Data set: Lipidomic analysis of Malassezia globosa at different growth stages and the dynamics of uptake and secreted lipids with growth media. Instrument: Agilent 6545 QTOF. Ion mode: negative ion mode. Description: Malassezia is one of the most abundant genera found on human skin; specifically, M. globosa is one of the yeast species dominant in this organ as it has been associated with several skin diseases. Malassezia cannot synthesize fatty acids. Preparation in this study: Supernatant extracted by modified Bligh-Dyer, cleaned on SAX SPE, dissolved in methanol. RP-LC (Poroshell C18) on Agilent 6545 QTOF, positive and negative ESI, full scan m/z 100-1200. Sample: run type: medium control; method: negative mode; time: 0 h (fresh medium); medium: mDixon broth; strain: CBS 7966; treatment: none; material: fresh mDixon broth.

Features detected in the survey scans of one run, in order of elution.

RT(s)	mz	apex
1453	1823.429	1.3e3
1453	103.057	1.1e3
1453	529.319	1.1e3
1454	314.080	2.3e3
1455	315.078	1.6e3
1455	513.328	1.0e3
1455	559.315	9.9e2
1455	448.317	9.6e2
1455	240.061	2.9e3
1455	412.313	2.0e3
1455	166.043	1.2e3
1455	475.316	1.0e3
1455	416.324	2.5e3
1455	460.334	1.5e3
1456	241.058	1.3e3
1456	157.012	1.3e3
1456	721.453	1.0e3
1456	503.322	9.9e2
1456	136.892	1.1e3
1456	415.317	2.5e3
1456	462.327	1.1e3
1457	504.301	9.9e2
1457	443.319	9.8e2
1457	530.321	9.7e2
1457	431.301	1.1e3
1458	413.309	2.7e3
1458	500.365	2.5e3
1458	399.294	1.3e3
1458	461.329	2.3e3
1458	399.313	1.8e3
1458	415.322	2.7e3
1459	415.309	2.8e3
1459	414.311	1.7e3
1459	163.003	1.2e3
1459	430.306	1.1e3
1459	473.366	1.0e3
1459	231.015	9.7e2
1459	527.449	2.4e3
1459	756.628	1.1e3
1459	204.056	1.1e3
1460	515.322	2.2e3
1460	294.182	9.8e2
1460	573.310	9.7e2
1460	1053.888	1.9e3
1460	502.365	1.6e3
1460	428.307	1.2e3
1460	528.453	1.1e3
1461	659.401	2.6e3
1461	755.626	1.7e3
1461	265.149	1.4e3
1461	769.622	1.3e3
1461	501.308	1.0e3
1462	485.317	2.5e3
1462	429.304	2.6e3
1463	460.334	1.2e3
1463	132.868	2.6e3
1463	241.059	1.5e3
1464	1675.392	9.8e2
1464	530.468	1.6e3
1464	404.103	1.2e3
1464	114.005	2.1e3
1464	216.054	1.6e3
1464	403.106	1.4e3
1464	200.060	1.2e3
1464	288.112	1.1e3
1465	319.100	2.9e3
1465	1176.781	2.7e3
1465	113.003	2.6e3
1465	264.056	2.5e3
1465	132.013	1.6e3
1465	191.015	1.5e3
1465	172.064	1.4e3
1465	289.109	1.3e3
1465	292.056	1.3e3
1465	230.050	1.3e3
1465	203.017	1.1e3
1465	277.054	2.4e3
1465	217.053	2.1e3
1465	203.000	2.0e3
1465	173.061	2.0e3
1465	303.055	1.6e3
1465	305.104	1.6e3
1465	146.012	1.5e3
1465	608.464	1.1e3
1465	405.100	1.1e3
1465	175.056	1.0e3
1465	274.059	1.9e3
1465	607.460	1.7e3
1465	103.057	1.6e3
1465	317.107	1.3e3
1465	374.111	1.1e3
1465	1119.956	1.1e3
1466	458.303	2.4e3
1466	276.058	1.6e3
1466	304.107	1.3e3
1466	263.058	9.8e2
1466	201.056	1.8e3
1466	204.018	1.6e3
1466	1751.411	1.9e3
1466	477.237	1.1e3
1467	165.001	2.3e3
1467	713.623	1.9e3
1467	299.261	1.3e3
1467	462.331	1.0e3
1468	172.830	1.3e3
1468	515.322	2.0e3
1468	1603.373	1.2e3
1468	163.062	1.1e3
1468	428.308	1.0e3
1469	461.312	2.8e3
1469	415.316	2.3e3
1469	416.325	2.1e3
1469	567.382	1.5e3
1469	1647.983	9.9e2
1469	1750.412	1.5e3
1469	129.004	1.2e3
1469	503.322	1.1e3
1469	257.937	1.3e3
1469	1530.355	1.2e3
1469	755.624	1.1e3
1469	488.367	9.9e2
1470	489.313	2.4e3
1470	430.272	2.1e3
1470	102.005	1.3e3
1470	462.314	1.2e3
1470	136.892	1.0e3
1470	225.025	2.9e3
1470	448.317	1.1e3
1470	372.068	2.2e3
1470	299.045	1.7e3
1470	475.315	1.5e3
1470	454.292	1.5e3
1470	500.365	1.5e3
1470	335.012	1.0e3
1470	383.318	9.7e2
1471	429.304	1.7e3
1471	1604.374	1.2e3
1471	414.327	1.1e3
1471	299.027	9.6e2
1471	446.320	1.7e3
1471	414.310	1.3e3
1471	413.310	2.4e3
1471	764.603	1.7e3
1471	294.182	1.2e3
1472	472.316	2.3e3
1472	461.330	1.9e3
1472	1823.430	1.0e3
1472	1605.371	1.1e3
1473	1754.409	1.1e3
1473	314.080	2.3e3
1473	381.233	1.4e3
1473	272.984	1.3e3
1473	149.010	2.5e3
1473	404.103	1.6e3
1473	304.107	1.3e3
1473	175.057	1.0e3
1474	288.112	1.6e3
1474	215.057	1.0e3
1474	315.077	1.6e3
1474	200.059	1.5e3
1474	1602.374	1.2e3
1474	1177.786	1.0e3
1474	390.106	1.0e3
1474	701.585	9.8e2
1474	128.999	2.3e3
1474	204.017	1.9e3
1474	172.064	1.6e3
1474	305.103	1.6e3
1474	289.108	1.5e3
1474	157.013	1.4e3
1474	391.103	1.0e3
1475	147.009	2.0e3
1475	276.058	1.9e3
1475	292.055	1.8e3
1475	953.663	1.5e3
1475	405.099	1.0e3
1475	146.991	1.2e3
1475	415.323	1.9e3
1475	458.306	1.7e3
1476	373.065	1.3e3
1476	730.621	2.3e3
1476	1752.411	1.7e3
1476	685.546	1.1e3
1476	263.058	1.1e3
1476	1601.373	1.0e3
1477	264.056	2.0e3
1477	309.175	1.2e3
1477	954.666	1.1e3
1477	241.058	2.2e3
1477	415.310	2.0e3
1477	551.256	1.3e3
1477	510.320	1.2e3
1478	501.362	2.6e3
1478	399.292	1.2e3
1478	458.316	2.6e3
1478	1679.391	1.2e3
1478	517.320	9.9e2
1478	443.301	9.6e2
1479	134.865	2.0e3
1479	460.317	2.1e3
1479	474.316	1.9e3
1479	415.319	1.9e3
1479	413.309	1.9e3
1479	116.929	1.8e3
1479	1121.972	1.8e3
1480	509.318	2.4e3
1480	725.643	1.5e3
1480	104.001	1.5e3
1480	318.104	2.4e3
1480	713.577	1.2e3
1480	169.834	1.1e3
1480	154.974	1.1e3
1480	221.987	9.9e2
1480	337.207	2.4e3
1480	1027.871	1.5e3
1481	265.052	2.7e3
1481	139.007	2.2e3
1481	133.010	2.2e3
1481	112.007	1.8e3
1481	172.064	1.5e3
1481	317.108	1.4e3
1481	288.112	1.3e3
1481	305.104	2.2e3
1481	177.001	1.6e3
1481	132.996	1.3e3
1482	220.053	1.4e3
1482	189.022	1.0e3
1482	307.046	1.1e3
1483	242.177	1.5e3
1483	166.041	2.1e3
1484	415.309	2.2e3
1484	515.321	1.0e3
1484	239.095	9.6e2
1484	460.317	1.5e3
1484	136.862	1.4e3
1484	458.316	2.4e3
1484	501.362	1.8e3
1484	461.312	1.4e3
1484	413.310	1.3e3
1484	218.928	1.0e3
1485	461.328	1.6e3
1485	1901.451	1.2e3
1485	495.301	1.0e3
1485	167.038	1.3e3
1486	175.004	1.6e3
1486	104.001	1.6e3
1486	146.012	1.4e3
1486	161.062	1.0e3
1486	190.004	1.6e3
1486	216.054	1.6e3
1487	174.007	1.3e3
1487	276.058	2.1e3
1487	129.053	1.3e3
1487	288.112	1.2e3
1487	202.002	1.1e3
1487	146.991	1.1e3
1487	157.014	1.7e3
1487	117.000	1.6e3
1487	102.005	1.3e3
1488	190.019	1.3e3
1488	233.009	1.2e3
1489	488.313	2.2e3
1489	163.003	1.1e3
1489	460.316	9.6e2
1490	709.649	1.0e3
1490	203.000	1.2e3
1490	1033.909	9.6e2
1491	189.023	1.2e3
1491	247.062	1.2e3
1491	200.059	1.8e3
1491	288.112	1.1e3
1492	305.103	2.2e3
1492	317.106	9.8e2
1492	304.108	1.7e3
1492	191.016	1.9e3
1493	445.318	2.0e3
1493	747.618	1.5e3
1493	443.351	2.1e3
1493	458.302	9.9e2
1494	488.314	1.0e3
1495	304.107	1.7e3
1495	128.001	1.6e3
1495	292.055	1.4e3
1495	167.836	9.7e2
1496	284.269	1.1e3
1496	202.019	1.0e3
1497	203.017	9.8e2
1498	298.050	1.1e3
1498	315.079	9.8e2
1499	173.061	2.0e3
1499	174.007	1.1e3
1499	157.014	1.3e3
1501	232.012	9.7e2
1503	147.009	1.7e3
1503	131.052	1.0e3
1503	358.984	1.0e3
1504	202.002	1.3e3
1504	104.001	1.2e3
1504	147.064	1.0e3
1504	174.008	1.2e3
1504	218.994	1.0e3
1505	103.057	2.8e3
1505	175.004	1.6e3
1505	129.003	1.5e3
1505	216.054	1.4e3
1506	136.892	1.1e3
1506	319.101	1.0e3
1506	206.056	1.4e3
1507	232.012	1.1e3
1508	104.021	2.7e3
1508	1036.992	1.1e3
1509	275.057	1.6e3
1510	128.001	1.7e3
1510	202.999	1.2e3
1511	177.001	1.5e3
1511	260.006	1.0e3
1512	187.003	1.3e3
1512	251.055	1.1e3
1513	217.053	1.4e3
1514	132.867	2.1e3
1514	260.008	9.6e2
1514	955.971	1.7e3
1514	166.042	9.9e2
1515	161.063	1.3e3
1515	319.100	1.0e3
1516	161.006	1.0e3
1516	203.016	9.7e2
1517	276.058	2.3e3
1520	146.012	1.3e3
1520	203.001	1.2e3
1521	102.061	1.2e3
1522	292.055	1.3e3
1522	180.973	1.0e3
1523	217.054	1.2e3
1525	202.999	1.3e3
1525	241.058	1.2e3
1526	357.985	1.0e3
1526	129.020	1.2e3
1526	220.052	1.1e3
1527	114.005	1.7e3
1527	186.007	1.1e3
1527	161.005	1.0e3
1531	175.004	1.2e3
1532	134.894	1.5e3
1534	318.103	1.3e3
1535	415.310	1.1e3
1535	204.017	1.7e3
1536	242.176	1.0e3
1536	217.054	1.0e3
1536	166.041	9.7e2
1537	241.057	1.1e3
1538	186.007	1.1e3
1540	968.005	2.3e3
1541	202.999	1.1e3
1541	128.999	1.5e3
1541	217.053	1.0e3
1541	205.068	9.8e2
1543	567.381	1.0e3
1543	233.009	9.6e2
1543	415.318	1.8e3
1545	203.000	1.1e3
1545	241.057	9.9e2
1546	251.056	9.9e2
1546	509.321	1.1e3
1547	415.311	1.7e3
1547	220.053	9.7e2
1548	241.057	1.4e3
1548	339.328	9.7e2
1549	446.320	1.0e3
1550	149.009	1.6e3
1550	165.001	9.8e2
1550	134.895	1.9e3
1551	114.006	1.2e3
1551	102.957	1.5e3
1553	129.003	1.2e3
1554	177.001	1.4e3
1555	134.894	1.2e3
1555	709.648	1.0e3
1556	146.012	1.0e3
1556	167.836	1.1e3
1558	169.834	1.2e3
1559	129.001	1.4e3
1559	147.009	1.2e3
1560	415.317	1.2e3
1560	180.973	1.2e3
1561	128.997	1.2e3
1562	232.013	9.6e2
1565	103.057	2.0e3
1565	128.002	1.2e3
1565	116.928	1.1e3
1565	241.058	9.9e2
1567	217.054	1.1e3
1570	128.999	1.8e3
1571	446.321	1.1e3
1572	272.984	1.4e3
1578	144.052	2.2e3
1578	452.923	1.5e3
1578	284.268	1.3e3
1579	241.057	1.3e3
1579	415.322	9.9e2
